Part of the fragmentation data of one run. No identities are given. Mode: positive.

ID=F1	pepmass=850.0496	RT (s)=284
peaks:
104.0560;4%
127.0880;3%
175.9800;4%
184.1260;4%
216.1496;4%
236.9573;3%
246.9179;4%
336.8810;4%
337.2612;6%
379.2137;3%
462.2598;18%
480.2656;6%
498.2514;4%
498.2928;5%
501.2964;4%
516.3030;14%
517.2878;3%
538.2850;5%
554.2421;4%
563.9653;3%
621.0797;3%
675.9826;10%
705.4102;4%
807.9964;100%
809.0093;15%
810.0187;5%
847.4646;5%
850.0442;36%

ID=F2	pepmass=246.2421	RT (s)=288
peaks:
88.0427;8%
106.0870;6%
124.0854;9%
149.0520;5%
153.0222;5%
161.1360;6%
164.1495;7%
227.2045;5%
228.2286;6%
246.2421;100%

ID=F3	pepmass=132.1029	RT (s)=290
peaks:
86.0980;100%
94.0145;6%
113.9676;6%
115.9653;5%
132.1029;68%

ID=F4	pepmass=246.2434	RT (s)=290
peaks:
97.0077;10%
106.0880;7%
110.9766;6%
132.0933;7%
197.0880;7%
206.1156;6%
216.2676;9%
227.1837;9%
228.1882;7%
230.9437;7%
246.2408;100%

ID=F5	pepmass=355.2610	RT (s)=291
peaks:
76.0284;5%
81.0697;5%
104.0402;5%
119.0848;7%
123.0257;6%
126.1312;5%
127.0728;5%
128.0677;5%
130.0504;5%
131.0487;7%
131.0859;5%
140.1423;11%
141.0506;5%
145.1018;9%
159.1152;6%
161.1347;9%
173.1365;5%
184.0810;6%
213.1679;5%
226.1700;6%
236.1449;6%
244.1632;5%
299.2032;7%
330.0981;5%
353.1476;5%
353.2548;7%
353.6562;5%
355.2653;100%

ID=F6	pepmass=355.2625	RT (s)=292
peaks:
87.0946;7%
119.0571;7%
121.1039;13%
125.1010;8%
128.0630;8%
140.1455;9%
145.1393;9%
146.0940;7%
146.8593;7%
147.1138;7%
159.1178;17%
169.0986;7%
172.1088;8%
182.1201;8%
232.1024;8%
233.1573;7%
237.1681;10%
243.1715;8%
259.1694;9%
295.2307;9%
299.1037;8%
301.2154;8%
316.9508;7%
335.1549;7%
338.2648;9%
342.3011;14%
353.2207;10%
355.2603;100%

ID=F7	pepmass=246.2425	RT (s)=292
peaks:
102.0551;13%
107.0502;10%
116.0046;7%
121.0702;22%
136.0275;11%
142.1588;8%
169.0965;7%
181.0174;8%
193.1213;13%
196.0978;8%
202.1469;10%
202.2222;9%
231.1313;11%
237.0789;8%
246.2414;100%

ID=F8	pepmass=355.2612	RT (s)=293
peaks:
95.0007;10%
99.0388;11%
109.1024;16%
119.0886;13%
121.1021;20%
131.0860;17%
135.1199;10%
147.1160;24%
161.1320;12%
162.1105;9%
171.1114;9%
196.1171;9%
213.1615;15%
218.8452;8%
221.1542;11%
229.2396;10%
236.1476;8%
237.1631;8%
247.2503;8%
261.2344;10%
275.0921;12%
275.1623;8%
281.0540;9%
289.1712;9%
289.2108;8%
291.0613;10%
339.2641;12%
355.2611;100%

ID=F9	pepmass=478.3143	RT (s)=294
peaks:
90.0570;52%
126.0247;43%
159.1117;21%
197.1272;22%
201.1526;26%
213.1656;33%
243.1413;22%
253.1719;25%
277.1901;21%
288.1198;28%
293.1932;31%
299.1588;41%
301.1650;21%
317.2264;26%
335.2370;78%
337.2502;31%
353.2478;33%
355.2569;35%
426.2968;22%
442.2975;42%
444.3023;58%
445.3103;24%
460.3093;100%
462.2812;27%
464.2816;100%
476.2406;30%
476.7735;24%
478.3206;61%

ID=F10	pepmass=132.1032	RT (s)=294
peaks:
86.0994;69%
106.0303;3%
113.9662;7%
114.9667;3%
116.0059;2%
116.9742;2%
120.0291;4%
129.0314;2%
132.1024;100%

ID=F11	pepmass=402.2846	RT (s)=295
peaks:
95.0920;6%
130.0515;9%
135.1208;9%
144.0994;6%
149.1109;7%
155.1478;8%
164.0419;7%
171.0240;7%
177.0927;15%
181.1610;7%
187.1441;8%
195.1155;7%
199.1123;6%
252.1273;9%
305.2249;14%
330.1278;7%
331.6747;7%
341.2495;6%
345.6518;12%
351.2385;13%
352.2379;7%
364.6880;10%
366.2382;8%
369.2463;24%
382.1969;9%
383.2164;8%
387.2524;50%
402.2833;100%

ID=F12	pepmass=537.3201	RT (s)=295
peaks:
85.0301;2%
86.0991;2%
120.0792;4%
126.0228;3%
135.9954;2%
144.1029;3%
148.0055;4%
161.1378;2%
181.0956;2%
216.9885;2%
287.2179;2%
348.2276;2%
358.2035;3%
376.2119;2%
412.3044;19%
413.2783;2%
413.3107;4%
498.2768;2%
498.4848;3%
502.2449;2%
507.4939;2%
519.3483;3%
521.4670;2%
530.7520;2%
534.2194;7%
534.2974;9%
535.2372;3%
537.3204;100%

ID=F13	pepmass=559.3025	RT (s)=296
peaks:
86.0991;7%
144.1065;6%
148.0045;27%
166.0498;11%
234.1647;6%
236.0630;6%
278.1823;5%
290.2013;9%
294.0226;6%
317.2398;8%
398.1960;6%
425.1874;5%
457.2571;6%
465.2429;5%
488.2365;7%
498.9250;8%
500.2299;6%
501.2315;10%
524.2423;6%
535.9574;6%
538.2631;9%
538.3242;11%
556.2295;7%
556.2611;9%
556.3245;15%
557.2384;6%
557.3187;16%
559.3044;100%

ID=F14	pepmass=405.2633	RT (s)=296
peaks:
86.0998;15%
159.0782;18%
161.0998;16%
164.1480;21%
171.0834;17%
171.1168;18%
180.1004;31%
185.1289;23%
211.1440;15%
214.9907;14%
227.1056;80%
243.1236;27%
303.1495;18%
317.1657;18%
323.2304;26%
351.2314;33%
353.2434;19%
356.1731;14%
369.2366;90%
370.2544;26%
371.2593;28%
372.2634;17%
373.1736;14%
383.8676;15%
387.2516;100%
388.2527;33%
403.2888;28%
405.2619;65%

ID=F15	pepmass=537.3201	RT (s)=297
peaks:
85.0277;7%
120.0812;5%
126.0241;10%
132.1018;8%
207.1114;6%
221.0977;4%
235.1029;6%
288.2268;5%
358.2039;5%
359.2251;7%
377.2453;6%
411.3190;5%
412.3012;24%
413.3123;8%
484.2435;6%
488.2707;5%
502.2531;4%
503.2672;5%
519.3350;6%
520.2709;12%
534.2295;12%
534.2813;11%
534.7170;6%
534.8893;5%
535.2314;9%
535.2730;8%
535.3297;5%
537.3216;100%

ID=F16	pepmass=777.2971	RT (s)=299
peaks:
120.0847;9%
169.0651;4%
180.1245;4%
229.0737;4%
241.1241;4%
255.1116;5%
285.1195;8%
299.1373;100%
300.1418;26%
301.1418;5%
303.1334;10%
326.2016;5%
355.2591;4%
469.3010;4%
475.1696;56%
476.1765;17%
477.1818;4%
500.7409;4%
513.1999;4%
514.2334;5%
516.2950;5%
601.2567;18%
602.2681;7%
621.2552;4%
653.3429;4%
694.0010;4%
774.8976;6%
777.3000;14%

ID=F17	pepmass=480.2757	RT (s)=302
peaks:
110.0736;14%
126.0221;63%
131.0343;12%
143.0873;13%
145.0997;12%
159.1177;14%
171.1218;19%
173.0932;14%
183.1182;14%
185.1332;18%
197.1310;16%
199.1508;20%
208.0609;33%
231.1814;19%
243.1745;13%
301.2044;18%
319.2411;12%
336.2450;16%
337.2489;33%
339.2718;12%
355.2636;18%
460.2417;22%
461.2609;14%
462.2608;33%
464.2831;34%
465.2788;19%
478.2622;86%
480.2727;100%

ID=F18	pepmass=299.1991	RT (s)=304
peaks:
98.9775;9%
121.1020;8%
135.0712;8%
147.1144;17%
154.0934;9%
155.0740;8%
168.1390;7%
171.1174;12%
183.0854;15%
196.0932;9%
197.1162;8%
201.0998;9%
209.0006;8%
232.9983;9%
235.0961;10%
240.1560;9%
253.1148;10%
253.1903;9%
257.0869;8%
265.1384;10%
266.0912;8%
267.1037;14%
275.0927;8%
283.1959;9%
284.1872;10%
287.1107;9%
295.1333;10%
299.2001;100%

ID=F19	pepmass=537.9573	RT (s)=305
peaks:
86.0997;31%
129.0668;11%
136.0757;25%
141.1062;11%
148.0012;11%
189.0912;9%
199.1076;9%
201.1217;100%
201.1618;11%
202.1295;18%
217.0831;10%
229.1240;23%
251.0996;15%
330.1711;9%
355.2706;14%
405.2110;13%
446.2364;9%
485.1963;10%
502.3345;9%
507.4969;13%
531.6289;14%
531.9562;33%
532.2836;9%
535.2251;26%
535.2661;11%
536.2330;49%
536.2841;15%
537.9597;27%

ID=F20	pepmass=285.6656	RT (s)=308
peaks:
120.0212;11%
130.0479;14%
149.8954;14%
156.0733;11%
159.1161;11%
167.0757;13%
171.1182;18%
181.0552;11%
190.0954;13%
191.1022;16%
197.1337;15%
199.0665;11%
215.1177;29%
224.1241;74%
233.1322;28%
234.1282;13%
242.1344;24%
251.1120;14%
251.1467;42%
252.1528;19%
252.2209;12%
260.1426;53%
266.1993;14%
270.2257;12%
272.1573;100%
273.1518;11%
283.1086;12%
283.1617;12%

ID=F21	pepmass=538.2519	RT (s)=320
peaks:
98.9181;1%
106.0516;1%
132.1013;2%
147.0782;1%
216.1784;1%
219.9950;1%
221.1553;1%
235.9812;1%
248.0259;1%
268.2207;1%
281.1937;1%
447.7408;1%
457.7789;1%
477.7176;1%
484.2253;1%
487.2710;1%
502.1748;2%
502.2303;23%
503.2346;7%
504.2195;1%
504.2472;1%
518.2285;2%
520.2406;21%
520.3660;1%
521.2446;8%
522.2365;2%
536.2331;5%
538.2516;100%

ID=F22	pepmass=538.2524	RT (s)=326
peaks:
86.0986;2%
126.0235;1%
132.1011;3%
150.0586;1%
169.1009;1%
184.0788;1%
213.1656;1%
223.9877;1%
240.9879;1%
284.0534;2%
340.2330;1%
395.2969;1%
406.0237;1%
484.2262;1%
492.2616;1%
496.3853;1%
502.2308;24%
503.2375;4%
504.2411;2%
505.2467;1%
520.2408;24%
520.3608;2%
521.2422;6%
522.2567;1%
532.3202;1%
534.4519;1%
536.2336;2%
538.2505;100%

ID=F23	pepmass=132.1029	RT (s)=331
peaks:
86.0988;94%
87.1022;9%
90.9038;3%
113.9628;5%
132.1022;100%

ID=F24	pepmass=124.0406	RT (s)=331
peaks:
113.9684;2%
124.0412;100%

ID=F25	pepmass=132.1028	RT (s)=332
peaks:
86.0987;100%
87.1018;9%
89.0621;7%
113.9631;7%
115.9585;7%
132.1018;80%

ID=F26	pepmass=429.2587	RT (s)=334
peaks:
86.0981;5%
109.1059;6%
135.1148;7%
137.1348;5%
149.0525;4%
157.1305;4%
165.0920;8%
171.1175;6%
185.1199;6%
187.1503;4%
209.1421;5%
209.1995;4%
239.1888;6%
262.0984;4%
279.2276;6%
347.1562;5%
353.2405;8%
373.0793;4%
377.1192;6%
382.2632;4%
385.1334;4%
396.2902;5%
411.2857;6%
413.2860;5%
415.3737;5%
427.1579;4%
427.2596;11%
429.2611;100%

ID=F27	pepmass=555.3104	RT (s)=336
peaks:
105.0708;5%
126.0208;3%
130.0475;5%
162.0254;3%
163.0741;4%
299.2342;3%
333.2150;6%
338.9794;2%
388.2304;3%
392.2584;3%
394.2838;2%
399.2491;2%
433.0306;2%
465.1594;2%
479.2153;3%
500.2058;2%
504.3128;5%
505.3265;5%
522.3176;3%
530.2523;4%
532.8300;3%
538.2654;6%
539.2493;3%
551.9914;2%
552.2207;2%
553.2634;4%
553.4690;2%
555.3112;100%

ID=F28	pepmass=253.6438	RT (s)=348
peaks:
82.0775;5%
129.0689;6%
134.0396;10%
141.0020;6%
165.1250;6%
177.0656;9%
178.0824;9%
195.0788;9%
195.9931;3%
200.1513;6%
201.1573;8%
206.1157;10%
209.0544;5%
220.0705;7%
224.1240;7%
232.0999;13%
233.1342;25%
235.1260;9%
236.1417;10%
239.0456;6%
239.1422;7%
239.1693;8%
241.1133;8%
242.1359;100%
244.1111;6%

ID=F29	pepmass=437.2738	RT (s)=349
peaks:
83.0934;12%
121.1042;9%
126.0167;8%
147.1181;12%
173.1167;10%
181.0999;17%
191.1143;9%
213.1683;11%
227.1760;13%
245.1517;11%
248.1410;8%
318.2084;8%
355.2640;100%
356.2691;46%
361.1617;13%
374.2816;9%
407.1666;22%
408.1838;13%
409.1101;8%
409.1906;29%
409.7463;12%
410.1786;14%
411.2611;8%
422.3195;8%
425.7500;8%
427.1901;40%
428.1935;14%
435.2957;13%

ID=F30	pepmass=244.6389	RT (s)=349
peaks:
106.0752;3%
149.0530;3%
152.0750;3%
157.0857;3%
161.1354;4%
163.0723;4%
170.0799;3%
170.1129;3%
177.0954;3%
183.0665;4%
184.0936;5%
192.0987;3%
197.1042;3%
197.1407;3%
197.1775;3%
199.0935;4%
203.0585;3%
206.1141;9%
215.1182;14%
224.1258;47%
225.1334;3%
233.0894;3%
233.1301;75%
233.7763;3%
234.1339;7%
242.1002;3%
242.1357;100%
243.1364;9%

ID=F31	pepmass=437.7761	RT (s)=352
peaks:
111.1183;13%
137.0976;15%
173.1358;11%
199.1524;16%
224.1053;10%
241.1943;12%
249.1848;14%
252.1233;13%
289.1578;15%
291.1994;19%
296.2238;12%
335.1170;11%
337.2098;13%
355.2632;100%
356.2635;30%
356.2945;13%
391.7285;17%
393.1532;16%
393.2130;22%
407.1608;16%
409.2046;12%
410.2552;28%
411.2107;16%
419.2750;22%
420.7545;16%
427.1942;67%
428.1811;16%
429.2284;14%

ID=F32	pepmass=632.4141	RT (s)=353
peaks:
86.0996;12%
199.1507;9%
209.1320;6%
355.2651;100%
356.2647;21%
373.2717;41%
374.2746;18%
391.2810;13%
393.2075;14%
411.2227;17%
417.2384;7%
429.2234;7%
430.2383;10%
431.2771;9%
437.7801;8%
447.2549;26%
448.2520;7%
449.2487;6%
465.2505;31%
466.2563;18%
469.2402;8%
483.2592;9%
605.4153;9%
623.4107;28%
623.8590;7%
623.9064;13%
624.4184;9%
632.4104;70%

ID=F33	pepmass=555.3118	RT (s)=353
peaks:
85.0300;5%
105.0706;9%
119.0885;5%
120.0855;11%
126.0245;6%
130.0900;7%
133.1009;7%
145.0578;6%
166.0829;9%
185.1344;4%
189.1628;4%
209.1358;5%
290.1420;4%
333.2068;11%
353.2458;5%
355.2629;10%
373.2817;4%
407.1982;5%
447.2324;4%
455.3142;7%
465.2433;8%
479.2079;4%
502.3362;6%
518.3257;5%
520.3316;4%
536.3397;10%
537.3505;8%
555.3112;100%

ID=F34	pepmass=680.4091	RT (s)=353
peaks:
95.0895;8%
159.0805;8%
177.0610;8%
187.1062;8%
199.1491;10%
201.1209;9%
232.0908;9%
261.1844;9%
274.2672;8%
355.2635;83%
356.2655;29%
373.2757;24%
375.1982;10%
375.2924;9%
393.2126;13%
412.2240;8%
429.2334;11%
447.2416;36%
465.2503;77%
466.2565;15%
471.3556;7%
623.4252;11%
632.4107;100%
632.9104;36%
633.4064;9%
635.4182;8%
644.8330;8%
645.1096;8%

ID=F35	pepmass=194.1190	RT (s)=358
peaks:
135.0439;17%
139.0731;11%
150.0612;8%
162.9736;10%
171.9896;8%
194.1165;100%

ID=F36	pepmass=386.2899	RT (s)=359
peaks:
82.9477;10%
109.1060;27%
122.0284;17%
123.1233;13%
133.0909;12%
135.1237;13%
144.1009;13%
163.1160;9%
163.1453;9%
164.1051;8%
165.0880;9%
183.1732;22%
189.1272;9%
189.1600;11%
205.1568;22%
213.0865;9%
228.1049;7%
234.9980;8%
261.8248;11%
288.0685;8%
292.0725;10%
299.2032;8%
303.2709;7%
347.1375;9%
348.0897;13%
353.2468;11%
358.2786;9%
386.2872;100%

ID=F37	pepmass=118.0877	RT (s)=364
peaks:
75.9393;5%
107.0237;7%
118.0887;100%

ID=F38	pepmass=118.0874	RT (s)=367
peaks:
117.0751;5%
117.6594;7%
118.0862;100%
118.4469;5%

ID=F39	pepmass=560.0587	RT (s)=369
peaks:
85.0870;8%
86.0957;30%
129.1046;25%
131.1099;9%
136.0790;22%
145.1028;10%
171.1524;12%
173.1245;9%
175.1174;11%
184.0725;17%
201.1219;27%
203.1786;14%
227.1780;10%
229.1190;32%
269.1221;9%
282.1236;8%
297.2534;8%
299.1316;10%
329.1105;9%
366.3163;12%
395.1651;8%
405.2068;8%
414.1961;12%
502.7898;9%
557.2759;10%
557.3416;8%
557.3942;17%
560.0579;100%

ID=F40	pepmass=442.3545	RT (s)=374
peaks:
85.0302;11%
86.0314;7%
97.0987;6%
119.0873;11%
129.1004;6%
133.1082;7%
135.1143;8%
137.8795;11%
161.1386;10%
163.1565;7%
164.0330;7%
164.1504;9%
166.0336;6%
166.1696;6%
190.1327;6%
199.1199;7%
221.1943;6%
230.1226;8%
232.1405;7%
253.1123;7%
293.9111;7%
337.2777;6%
343.0974;6%
353.2372;7%
361.1620;6%
366.3410;9%
440.3370;12%
442.3521;100%

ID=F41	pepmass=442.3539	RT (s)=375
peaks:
84.0840;7%
85.0283;11%
131.0661;5%
161.1385;5%
165.0650;4%
165.0887;5%
171.1149;5%
191.0507;5%
195.0026;4%
197.1184;4%
230.1311;5%
255.2054;5%
269.2189;5%
273.2329;5%
295.1224;7%
295.1930;5%
299.1418;6%
310.9751;5%
323.2006;4%
339.2269;6%
361.1070;8%
376.1902;9%
398.6663;6%
400.1406;5%
422.2323;5%
439.2041;4%
440.3453;8%
442.3539;100%

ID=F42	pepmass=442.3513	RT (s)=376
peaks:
84.0772;10%
85.0313;37%
97.1077;7%
117.9997;7%
126.0244;7%
151.0546;8%
174.1328;8%
180.0783;8%
183.0658;10%
230.0755;9%
277.1171;7%
278.1339;9%
299.1446;10%
312.1771;7%
321.1237;9%
329.1895;8%
329.2648;7%
339.2178;7%
340.1077;7%
343.0975;8%
357.2314;8%
372.7643;12%
382.3894;7%
397.1371;8%
399.2102;9%
423.2693;10%
440.3413;9%
442.3508;100%

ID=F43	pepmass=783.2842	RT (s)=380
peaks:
185.0856;6%
225.0884;6%
244.1298;8%
284.1156;7%
290.1195;7%
299.1360;58%
300.1443;16%
300.1760;6%
309.1190;100%
310.1207;12%
315.9289;6%
321.1198;20%
322.1126;7%
356.0916;5%
475.1668;12%
485.1488;8%
485.1794;7%
528.1950;5%
607.2494;45%
608.2745;12%
641.2288;25%
642.2426;6%
700.0316;7%
761.3184;7%
780.1915;7%
780.3979;9%
780.7784;5%
783.2795;50%

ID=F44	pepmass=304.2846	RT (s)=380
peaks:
95.0783;8%
140.0719;4%
150.0113;6%
167.0588;4%
175.0369;8%
177.1586;5%
184.2059;6%
215.1707;6%
216.0425;5%
236.1182;4%
238.2510;13%
240.2743;3%
244.1574;5%
250.0611;7%
251.2062;5%
251.2320;4%
255.1129;4%
256.2670;9%
268.2702;14%
269.2675;5%
279.1537;4%
282.1591;6%
285.1649;2%
286.2727;22%
287.2840;6%
301.1620;5%
304.2879;100%

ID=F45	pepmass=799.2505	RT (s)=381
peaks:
120.0847;7%
216.1516;7%
264.2636;8%
299.1378;19%
301.0857;9%
318.9619;7%
337.0830;12%
338.0867;17%
343.1061;7%
355.0964;78%
356.1030;23%
373.1100;9%
373.2863;8%
413.2732;7%
588.8020;7%
618.6831;10%
623.2217;11%
624.2368;12%
629.2610;8%
641.1611;7%
641.2302;100%
642.2414;54%
643.2266;14%
670.6393;9%
738.2604;8%
784.3608;7%
788.4970;9%
795.8382;7%

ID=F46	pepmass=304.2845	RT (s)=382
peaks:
85.1039;6%
90.0520;6%
135.1173;10%
140.1422;8%
150.0889;11%
188.0810;7%
191.1818;9%
195.0849;11%
199.1108;5%
209.1920;5%
227.0795;6%
238.0225;8%
238.2535;5%
239.2560;8%
240.0833;9%
242.1167;12%
261.1430;12%
268.2629;12%
269.2374;3%
269.2621;5%
286.2729;42%
287.1915;5%
287.2806;4%
288.2143;5%
304.2837;100%

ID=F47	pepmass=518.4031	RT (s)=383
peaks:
85.0673;7%
147.9821;7%
165.0932;7%
173.1330;8%
190.9879;7%
199.0207;9%
223.0748;7%
225.1542;8%
228.1704;10%
271.1442;8%
277.1113;8%
299.1282;9%
306.2606;7%
336.0679;7%
337.2553;18%
341.6567;7%
368.0667;9%
383.3081;8%
428.0937;7%
447.2496;12%
450.2370;9%
462.2731;7%
465.2513;7%
499.5606;8%
504.3405;7%
511.2528;9%
516.3026;12%
518.4058;100%

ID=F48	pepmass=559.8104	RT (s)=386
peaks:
86.1001;36%
129.0989;16%
136.0741;26%
155.0912;12%
174.9985;12%
184.0726;30%
185.1317;16%
199.9864;15%
201.1293;40%
201.1598;12%
225.1029;17%
229.1154;28%
328.2386;17%
385.1494;12%
411.2308;14%
417.1092;12%
431.2649;13%
464.1838;12%
508.0268;12%
518.2893;13%
519.3081;16%
520.3452;13%
542.3226;14%
543.3126;13%
545.1877;21%
556.2029;13%
558.2817;11%
559.8066;100%

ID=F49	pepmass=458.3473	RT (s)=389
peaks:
86.0976;15%
109.1019;30%
116.0710;16%
136.0678;17%
144.1024;15%
151.1543;17%
157.0988;12%
162.0102;13%
166.0931;13%
168.9598;14%
173.1272;12%
200.0472;17%
225.0723;12%
251.2392;15%
254.0987;16%
277.2281;12%
315.7992;12%
319.1905;21%
333.2251;14%
353.1628;13%
392.2689;12%
394.2462;12%
400.2729;14%
407.1144;12%
409.9097;15%
412.2303;18%
416.2974;15%
458.3429;100%

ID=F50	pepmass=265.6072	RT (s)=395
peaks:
116.9871;12%
124.9949;11%
135.0818;33%
140.9875;14%
156.0307;5%
167.0865;11%
169.0502;16%
177.1695;9%
178.0605;13%
184.2003;8%
215.0574;8%
217.0552;11%
218.9812;15%
223.0990;9%
227.0614;18%
230.8466;16%
231.1700;7%
236.0906;44%
245.0943;100%
245.3091;21%
254.0971;62%

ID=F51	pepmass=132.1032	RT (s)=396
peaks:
86.0987;100%
86.9769;3%
87.1026;11%
121.9657;3%
132.1030;53%

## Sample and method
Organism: Mus musculus
MS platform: maXis
Preparation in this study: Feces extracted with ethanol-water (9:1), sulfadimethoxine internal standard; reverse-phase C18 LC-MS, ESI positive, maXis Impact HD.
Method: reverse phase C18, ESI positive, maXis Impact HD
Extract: ethanol-water (9:1)
Time: 11 months
Antibiotics: none
Genotype: Cd8a knockout
Strain: C57Bl/6
Treatment: high-fat diet
Material: feces
Health: SI, NASH, obese, CD8KO
Data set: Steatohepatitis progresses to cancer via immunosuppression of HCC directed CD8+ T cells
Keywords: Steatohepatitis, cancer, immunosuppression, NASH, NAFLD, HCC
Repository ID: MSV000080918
